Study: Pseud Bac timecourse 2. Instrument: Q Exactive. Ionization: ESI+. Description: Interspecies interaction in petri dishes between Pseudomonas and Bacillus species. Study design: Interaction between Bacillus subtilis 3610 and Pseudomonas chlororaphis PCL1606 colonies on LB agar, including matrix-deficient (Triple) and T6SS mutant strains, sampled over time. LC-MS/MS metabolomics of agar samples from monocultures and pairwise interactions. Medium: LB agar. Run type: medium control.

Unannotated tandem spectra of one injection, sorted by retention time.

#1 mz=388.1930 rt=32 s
Mz 138.0525 Int 0.24
Mz 154.0841 Int 0.13
Mz 173.1285 Int 0.08
Mz 174.1316 Int 0.05
Mz 178.0588 Int 0.63
Mz 187.1077 Int 0.37
Mz 188.0431 Int 0.25
Mz 188.1113 Int 0.31
Mz 256.1051 Int 0.07
Mz 273.1321 Int 0.47
Mz 291.1425 Int 1.00
Mz 388.1958 Int 0.93

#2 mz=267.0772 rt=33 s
Mz 120.0808 Int 0.43
Mz 121.0843 Int 0.07
Mz 176.0161 Int 0.02
Mz 176.0555 Int 0.03
Mz 177.0195 Int 0.15
Mz 203.0792 Int 0.51
Mz 239.0197 Int 0.12
Mz 267.0773 Int 1.00

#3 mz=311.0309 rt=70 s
Mz 112.9629 Int 0.03
Mz 182.0815 Int 0.05
Mz 199.0340 Int 0.04
Mz 283.0371 Int 0.15
Mz 311.0315 Int 1.00
